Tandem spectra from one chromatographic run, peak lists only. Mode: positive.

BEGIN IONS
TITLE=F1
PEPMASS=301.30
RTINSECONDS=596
74.042 48
75.026 889
76.026 57
77.020 47
88.054 29
117.074 47
118.025 38
149.020 29
172.859 29
173.126 29
242.226 182
243.237 57
258.191 47
286.186 40
286.219 999
287.222 307
288.220 57
288.232 67
299.248 29
END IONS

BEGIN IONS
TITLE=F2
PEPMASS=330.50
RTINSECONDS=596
75.024 999
76.026 65
77.022 34
117.071 162
242.231 44
286.217 212
287.222 54
328.263 55
END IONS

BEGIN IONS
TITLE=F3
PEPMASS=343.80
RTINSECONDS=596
75.024 999
76.026 46
77.022 30
117.071 231
118.074 22
230.206 35
242.231 82
286.217 591
287.225 139
288.218 40
328.266 26
END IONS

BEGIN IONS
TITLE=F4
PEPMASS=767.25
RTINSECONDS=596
283.042 202
285.054 261
328.266 361
336.047 534
338.046 999
340.049 809
342.041 335
346.270 220
389.064 212
391.050 451
393.041 440
395.046 245
444.058 360
446.060 415
448.047 356
497.060 256
499.059 324
501.043 231
END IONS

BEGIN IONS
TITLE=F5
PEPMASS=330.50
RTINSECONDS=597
75.025 999
76.026 59
77.021 24
77.023 28
117.073 180
242.233 48
286.217 225
287.223 54
287.227 49
287.232 29
328.266 69
END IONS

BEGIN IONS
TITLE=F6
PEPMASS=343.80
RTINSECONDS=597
75.026 900
76.025 56
77.022 32
117.073 285
118.076 32
230.211 53
242.231 112
243.233 45
284.202 26
286.217 999
287.225 281
288.216 72
328.263 49
END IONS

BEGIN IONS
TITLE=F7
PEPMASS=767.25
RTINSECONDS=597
283.052 211
285.044 309
287.041 160
328.261 261
336.047 467
338.049 999
340.044 760
342.042 321
346.273 196
389.056 220
391.053 440
393.044 395
395.043 231
442.057 234
444.052 444
446.055 559
448.044 291
497.057 279
499.055 319
501.049 251
END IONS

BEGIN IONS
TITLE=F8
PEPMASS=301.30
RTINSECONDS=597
69.071 26
74.041 44
75.026 707
88.058 44
117.069 70
128.868 44
131.928 88
133.926 53
135.114 44
149.026 44
172.857 114
213.872 35
242.226 159
243.235 35
256.220 35
258.188 53
281.050 35
286.219 999
286.246 39
287.215 278
288.213 44
288.225 62
END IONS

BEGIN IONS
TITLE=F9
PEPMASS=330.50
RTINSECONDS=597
75.025 999
76.025 54
77.021 26
77.023 26
117.072 157
242.222 24
242.231 45
286.217 195
287.220 110
287.225 113
287.234 44
328.266 54
END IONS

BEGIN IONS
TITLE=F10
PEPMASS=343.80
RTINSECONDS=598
75.025 842
76.024 46
77.021 26
117.072 222
118.031 23
118.074 21
230.211 41
242.231 90
243.228 26
286.217 721
287.218 999
287.246 40
288.213 41
328.268 32
END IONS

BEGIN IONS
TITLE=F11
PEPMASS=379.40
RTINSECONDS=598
73.046 999
75.026 739
117.074 422
118.025 180
118.031 236
149.026 160
250.964 143
250.973 179
256.211 450
266.997 925
267.016 208
268.001 304
268.992 197
274.225 179
281.048 179
286.224 568
287.220 160
328.268 324
355.063 384
356.068 160
357.059 160
368.252 250
END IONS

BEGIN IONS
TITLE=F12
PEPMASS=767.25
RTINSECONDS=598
285.044 300
328.266 472
336.052 611
338.046 999
340.041 838
342.044 466
346.275 275
389.050 267
391.053 568
393.047 498
395.052 285
442.050 245
444.058 636
446.051 674
448.035 340
448.049 420
450.031 218
497.059 405
499.052 468
501.052 274
END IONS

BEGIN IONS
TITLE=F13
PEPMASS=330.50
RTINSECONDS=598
75.025 999
76.026 39
117.072 120
242.226 30
286.219 131
287.220 59
328.265 40
END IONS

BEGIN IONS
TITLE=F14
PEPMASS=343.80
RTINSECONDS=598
75.025 887
76.026 57
77.021 27
117.072 325
118.076 45
119.069 21
230.211 54
242.229 132
243.231 36
284.194 22
286.219 999
286.248 20
287.220 262
288.215 76
328.265 59
328.278 25
END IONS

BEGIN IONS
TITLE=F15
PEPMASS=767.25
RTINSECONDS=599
283.042 217
285.046 347
287.041 208
328.265 495
329.265 195
336.049 547
338.049 999
340.043 869
342.046 295
346.273 207
389.052 188
391.050 441
393.047 371
395.040 229
442.059 237
444.054 562
446.048 514
448.046 269
497.059 219
499.046 311
501.052 219
END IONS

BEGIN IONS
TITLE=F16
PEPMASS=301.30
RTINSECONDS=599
71.085 27
74.042 27
75.025 668
76.022 47
77.022 40
87.043 33
88.058 27
117.069 33
118.030 27
131.928 27
149.024 20
172.859 20
242.231 211
243.229 40
244.226 27
258.191 40
286.191 38
286.217 999
286.248 40
287.223 280
288.213 40
288.223 73
END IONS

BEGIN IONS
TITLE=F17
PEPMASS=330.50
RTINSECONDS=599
75.026 999
76.025 52
77.023 28
117.073 136
242.226 37
286.217 176
287.220 80
328.268 46
END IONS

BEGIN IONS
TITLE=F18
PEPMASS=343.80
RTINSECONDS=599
71.085 22
75.026 999
76.029 60
77.024 31
88.056 22
117.073 260
118.074 36
230.211 50
242.229 113
243.229 28
243.237 20
286.198 28
286.219 857
287.220 248
288.220 65
328.266 42
END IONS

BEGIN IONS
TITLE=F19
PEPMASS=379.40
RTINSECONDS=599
73.045 999
75.026 748
75.031 158
117.071 318
118.034 125
149.021 147
250.967 181
256.205 239
256.214 195
266.979 110
266.997 819
267.992 269
268.003 244
268.992 170
281.048 125
286.219 520
287.225 136
328.268 327
355.063 388
356.071 125
368.263 204
END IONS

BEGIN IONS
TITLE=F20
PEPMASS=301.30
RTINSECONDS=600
75.026 999
76.026 78
117.072 59
117.075 59
131.926 59
172.861 69
242.220 59
242.222 59
242.229 157
242.233 118
242.240 69
243.226 59
258.188 59
258.195 59
286.217 777
286.236 222
287.203 63
287.213 191
287.218 195
287.227 181
287.234 89
288.220 69
END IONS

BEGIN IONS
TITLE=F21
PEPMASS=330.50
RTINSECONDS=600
75.025 999
76.026 56
77.023 28
117.072 148
242.226 35
242.233 35
286.219 143
287.220 75
287.230 49
328.266 49
END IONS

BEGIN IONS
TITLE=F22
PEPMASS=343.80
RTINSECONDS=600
75.026 999
76.027 58
77.022 36
77.024 29
117.072 244
118.074 35
230.206 52
230.211 37
230.217 46
242.226 122
242.231 118
242.237 70
243.233 29
284.199 29
286.219 854
287.220 172
287.227 172
287.244 27
288.213 61
288.227 28
328.266 41
328.273 31
END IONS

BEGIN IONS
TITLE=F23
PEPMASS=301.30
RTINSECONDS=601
69.071 20
74.039 41
75.026 599
76.026 48
77.019 34
85.099 27
88.054 34
117.065 20
117.072 34
242.224 153
242.239 104
243.228 27
256.202 27
258.184 34
285.330 29
286.217 999
286.245 57
287.222 260
288.203 34
288.213 61
288.222 75
288.237 41
END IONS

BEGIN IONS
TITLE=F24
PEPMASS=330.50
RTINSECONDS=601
75.025 999
76.026 53
77.022 26
117.072 178
242.226 43
242.233 33
286.219 173
287.218 50
287.222 72
328.268 44
END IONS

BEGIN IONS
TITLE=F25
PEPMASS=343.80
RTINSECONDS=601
75.025 999
76.026 60
77.023 26
117.074 347
118.074 39
230.208 48
231.211 22
242.228 106
284.202 23
286.217 863
287.220 223
288.201 24
288.222 76
328.263 63
END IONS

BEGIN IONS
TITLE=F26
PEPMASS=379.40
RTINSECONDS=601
73.045 999
75.025 952
117.074 479
118.033 224
118.076 165
149.021 202
250.969 276
256.202 501
256.225 186
267.002 934
267.998 239
268.995 184
281.052 202
286.217 606
286.226 570
287.222 202
328.263 262
355.060 374
355.073 430
368.257 165
END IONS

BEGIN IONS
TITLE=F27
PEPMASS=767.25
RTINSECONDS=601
283.054 230
285.044 359
287.043 187
328.265 502
336.052 610
338.046 999
340.046 781
342.041 446
346.267 225
346.280 214
389.055 200
391.053 601
393.044 410
395.049 232
442.059 222
444.057 480
446.051 472
448.043 409
497.066 266
499.055 282
501.048 259
END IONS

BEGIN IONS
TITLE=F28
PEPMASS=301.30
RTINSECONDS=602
71.086 30
74.038 42
75.024 822
76.025 66
77.019 42
88.054 36
88.057 42
88.059 42
242.226 141
242.230 177
258.183 42
286.216 958
286.221 999
286.247 42
287.200 40
287.205 66
287.215 215
287.224 254
287.229 156
287.239 49
288.217 84
288.227 42
END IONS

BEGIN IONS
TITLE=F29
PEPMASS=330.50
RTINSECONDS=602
75.024 999
76.026 63
77.020 32
77.023 32
117.072 179
242.224 40
242.228 46
242.233 45
286.219 205
287.208 57
287.220 195
287.236 37
328.262 58
328.268 57
END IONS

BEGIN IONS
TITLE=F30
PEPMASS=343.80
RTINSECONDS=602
75.026 999
76.025 64
77.023 38
88.057 22
117.071 203
118.031 26
118.072 23
230.210 44
242.228 102
243.232 24
284.196 20
286.219 710
287.220 190
288.222 46
328.265 36
END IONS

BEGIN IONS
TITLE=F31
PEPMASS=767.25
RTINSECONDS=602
283.049 195
285.044 355
287.043 225
328.270 517
336.049 535
338.048 999
338.069 219
340.048 784
342.046 383
346.272 260
389.052 188
391.052 543
393.038 353
393.052 429
395.037 207
444.057 335
446.054 430
448.055 249
497.055 268
499.061 310
END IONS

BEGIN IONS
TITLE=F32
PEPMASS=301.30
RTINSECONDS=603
71.085 45
74.040 45
75.024 588
76.021 36
76.026 54
88.055 27
95.085 27
118.029 36
149.019 27
171.138 45
242.228 161
243.239 36
258.186 45
285.336 39
286.216 999
287.217 269
288.215 90
288.241 27
289.226 27
END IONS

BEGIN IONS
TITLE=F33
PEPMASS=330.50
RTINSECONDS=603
75.026 999
76.026 53
77.022 24
117.072 123
242.224 27
242.228 37
286.219 159
287.219 45
328.262 41
328.267 37
END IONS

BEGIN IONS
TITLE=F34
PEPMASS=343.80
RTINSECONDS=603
71.084 22
75.026 933
76.023 36
76.026 55
117.072 230
118.074 35
230.206 43
230.212 62
242.228 128
242.239 63
243.230 32
243.234 33
284.201 37
286.216 999
286.240 43
287.219 260
288.210 39
288.220 68
288.231 34
328.260 57
328.267 70
328.275 39
END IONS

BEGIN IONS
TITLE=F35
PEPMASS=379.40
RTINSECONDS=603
73.046 999
75.024 843
117.064 155
117.072 526
118.028 134
149.020 120
250.970 213
256.208 258
266.999 946
267.996 350
268.996 200
274.224 134
281.050 213
286.219 800
287.219 213
328.270 428
329.265 134
355.067 372
356.073 173
368.265 323
END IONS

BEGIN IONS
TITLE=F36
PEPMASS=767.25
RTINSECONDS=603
283.049 216
285.046 444
287.045 328
328.260 613
329.260 217
336.051 649
338.051 999
340.050 850
342.035 292
342.048 374
346.274 260
391.049 416
393.040 320
393.052 390
444.051 408
446.044 419
448.039 304
448.060 261
497.052 287
499.054 248
END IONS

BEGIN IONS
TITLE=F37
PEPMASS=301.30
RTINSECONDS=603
71.081 25
75.024 574
76.025 34
77.023 42
89.063 25
117.069 42
118.031 25
118.071 25
139.109 25
171.139 25
172.863 25
242.230 160
243.233 34
254.277 34
256.211 25
258.181 34
281.050 25
286.200 141
286.219 999
287.222 356
288.203 34
288.217 84
END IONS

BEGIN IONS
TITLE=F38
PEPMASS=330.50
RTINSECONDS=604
75.026 999
76.026 57
77.023 27
117.072 140
118.074 23
242.230 47
286.219 222
287.222 65
328.268 57
END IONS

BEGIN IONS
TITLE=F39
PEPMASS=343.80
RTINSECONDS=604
74.040 22
75.024 875
76.025 65
77.023 21
117.074 220
118.072 28
230.210 62
242.228 148
243.230 33
284.201 21
284.211 22
286.219 999
287.217 361
287.244 26
288.215 57
328.260 54
END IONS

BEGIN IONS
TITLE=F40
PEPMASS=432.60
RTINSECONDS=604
75.027 153
89.056 102
131.928 323
133.926 119
141.960 170
149.045 136
172.954 119
174.950 102
174.955 119
177.042 153
236.832 204
238.833 119
246.860 170
283.244 230
283.263 999
284.266 255
314.798 102
342.239 102
356.145 119
358.150 530
402.349 345
403.357 136
END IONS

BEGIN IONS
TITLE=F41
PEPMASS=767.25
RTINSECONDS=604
285.046 395
287.043 220
328.268 858
329.270 276
336.052 623
338.048 985
340.048 999
342.041 313
346.280 310
391.050 439
393.049 378
395.051 265
444.048 406
444.063 359
446.045 518
448.046 264
448.058 235
497.075 205
499.049 205
501.058 206
END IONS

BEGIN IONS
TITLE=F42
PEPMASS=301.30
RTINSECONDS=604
71.085 46
74.039 46
75.024 969
76.026 69
77.022 54
88.054 46
88.059 69
117.071 38
118.028 31
131.926 46
171.137 46
180.872 31
242.202 24
242.226 179
243.224 38
256.206 38
258.195 31
286.185 48
286.219 999
286.238 131
287.222 299
288.217 61
END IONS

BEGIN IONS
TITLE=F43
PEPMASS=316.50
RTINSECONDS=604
69.065 49
74.041 66
75.024 446
117.075 82
118.028 131
118.034 147
141.955 66
164.036 116
165.049 999
166.049 182
167.041 99
205.041 99
256.206 246
256.218 164
257.212 82
258.188 147
259.186 66
274.215 82
275.162 82
303.140 147
303.152 213
304.157 66
END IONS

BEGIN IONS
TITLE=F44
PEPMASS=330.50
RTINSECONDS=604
75.026 999
76.026 66
77.020 31
117.072 180
242.228 44
286.219 200
287.224 52
328.262 58
END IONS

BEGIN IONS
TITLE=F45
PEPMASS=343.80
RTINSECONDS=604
71.085 22
75.026 999
76.027 55
77.022 26
88.055 22
117.074 265
118.030 22
118.077 31
230.210 45
242.228 103
243.232 24
286.219 806
286.243 25
287.224 184
287.241 27
288.222 52
328.273 40
END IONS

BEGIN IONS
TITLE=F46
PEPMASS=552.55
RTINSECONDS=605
75.024 266
89.058 111
117.069 241
177.045 124
179.039 97
281.052 111
286.219 999
287.215 152
287.224 221
328.267 349
346.277 453
347.267 124
358.139 412
358.149 426
359.154 152
403.144 111
435.173 111
436.168 240
436.179 255
437.176 124
438.170 139
440.168 111
END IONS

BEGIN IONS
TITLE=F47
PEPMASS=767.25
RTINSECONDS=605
283.049 278
285.048 314
287.043 201
328.267 578
336.046 462
336.057 500
338.051 999
340.045 792
342.038 333
346.277 259
389.049 200
391.049 400
393.049 326
395.042 220
444.048 339
446.050 462
448.043 361
497.039 192
499.045 302
501.057 201
END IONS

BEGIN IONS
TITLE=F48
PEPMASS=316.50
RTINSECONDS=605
75.024 301
75.027 214
75.029 125
118.031 88
165.045 999
165.049 792
165.058 238
166.049 107
166.054 123
256.202 158
256.211 247
256.224 88
257.207 123
258.186 141
258.192 141
274.217 106
275.150 123
275.160 88
303.137 88
303.145 106
303.155 106
303.159 158
END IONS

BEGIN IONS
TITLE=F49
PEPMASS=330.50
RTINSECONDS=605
75.024 999
76.026 45
77.022 22
117.072 132
242.228 36
286.219 184
287.220 77
328.265 49
END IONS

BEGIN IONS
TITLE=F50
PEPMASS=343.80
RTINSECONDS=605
75.024 999
76.027 60
77.023 22
88.057 23
117.072 227
118.028 25
118.075 28
230.210 56
242.232 119
243.224 28
243.237 22
284.203 28
286.219 886
287.224 324
287.243 42
288.220 50
328.265 39
END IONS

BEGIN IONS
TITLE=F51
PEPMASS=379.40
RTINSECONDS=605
73.045 999
74.045 92
75.024 680
117.074 309
118.030 165
133.010 81
149.022 127
250.968 219
256.206 267
266.994 656
267.998 245
268.987 127
270.182 92
281.040 103
281.052 173
286.214 359
287.222 161
328.267 138
355.078 197
365.318 267
366.324 81
368.257 115
END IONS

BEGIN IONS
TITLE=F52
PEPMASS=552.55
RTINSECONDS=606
75.024 450
117.072 555
286.216 999
287.222 276
328.260 450
328.280 222
329.262 147
346.280 551
358.155 513
359.154 165
400.184 147
403.138 185
436.168 587
438.170 258
449.785 147
END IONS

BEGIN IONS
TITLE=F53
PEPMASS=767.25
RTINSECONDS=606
283.049 246
285.043 360
287.045 182
328.265 598
336.054 520
338.051 999
340.045 674
342.048 260
346.277 321
389.046 210
391.055 350
393.057 363
395.040 184
442.064 193
444.057 361
446.050 432
448.058 291
497.052 183
499.045 290
499.061 290
501.057 231
END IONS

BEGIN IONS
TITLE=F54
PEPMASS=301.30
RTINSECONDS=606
75.026 511
76.026 35
77.020 35
117.074 41
242.213 35
242.217 70
242.228 153
242.234 106
242.241 64
256.206 35
258.183 35
286.219 999
286.240 115
287.203 58
287.212 136
287.217 232
287.229 167
287.238 46
288.205 41
288.210 52
288.222 58
288.234 35
END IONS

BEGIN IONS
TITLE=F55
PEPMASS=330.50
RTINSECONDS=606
75.024 999
76.026 48
77.022 27
117.071 142
118.072 20
242.230 39
286.219 196
287.219 112
328.262 53
END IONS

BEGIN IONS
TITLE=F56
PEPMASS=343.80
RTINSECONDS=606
71.084 21
75.024 999
76.025 58
77.023 26
88.057 29
117.072 223
118.031 25
118.074 28
230.210 50
242.226 92
242.245 25
284.194 21
284.203 21
286.219 794
287.222 204
288.219 41
328.262 44
END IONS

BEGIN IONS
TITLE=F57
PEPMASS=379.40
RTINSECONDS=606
73.045 900
75.026 655
117.071 285
118.029 215
250.970 199
256.208 345
266.999 999
267.015 281
268.000 339
268.989 199
274.210 123
281.052 154
286.216 763
287.214 184
287.226 138
328.262 325
355.057 360
355.070 343
365.309 262
368.251 169
368.262 230
END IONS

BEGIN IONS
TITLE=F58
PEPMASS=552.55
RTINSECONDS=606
75.027 365
117.071 496
196.906 122
286.199 129
286.221 999
287.214 276
328.262 363
329.259 153
346.272 375
347.285 122
358.149 843
359.140 169
359.159 201
360.143 122
399.151 168
400.184 122
436.158 398
436.176 445
437.172 168
438.155 309
453.799 122
END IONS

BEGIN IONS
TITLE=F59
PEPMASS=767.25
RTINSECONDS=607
283.046 242
285.043 363
287.040 243
328.262 490
328.272 378
336.056 471
338.050 999
340.050 746
342.035 335
346.279 262
389.051 214
391.054 402
393.043 429
395.045 277
442.049 183
444.056 450
446.044 443
448.051 336
497.061 201
499.060 364
501.057 178
END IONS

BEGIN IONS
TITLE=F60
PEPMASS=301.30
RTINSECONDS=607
75.025 732
75.032 140
76.025 49
77.021 30
85.099 30
87.042 30
88.057 49
117.074 59
118.030 49
131.928 30
139.111 30
172.861 39
242.226 118
243.228 39
258.184 59
281.050 59
286.219 999
287.222 229
288.215 59
289.222 30
END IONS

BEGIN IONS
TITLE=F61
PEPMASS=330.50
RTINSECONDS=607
75.025 999
76.026 58
77.023 30
117.073 144
118.073 22
242.222 26
242.226 42
286.219 183
287.218 79
287.222 103
287.237 34
328.263 57
END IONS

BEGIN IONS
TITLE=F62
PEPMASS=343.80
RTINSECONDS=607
75.026 999
76.028 61
77.023 36
88.058 27
117.073 247
118.073 26
230.213 47
242.229 105
284.199 21
284.209 21
286.217 805
286.284 25
287.220 804
288.215 71
328.258 53
END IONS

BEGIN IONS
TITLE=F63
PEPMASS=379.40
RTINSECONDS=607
73.045 999
74.042 180
75.026 919
117.073 475
118.030 265
250.964 282
256.209 340
267.002 964
267.994 248
268.995 195
274.211 177
281.048 212
286.219 679
287.225 212
328.260 249
329.265 177
355.068 522
356.071 212
365.310 229
368.252 229
END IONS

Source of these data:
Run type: blank
Method: in-house method, reversed-phase LC-HRMS
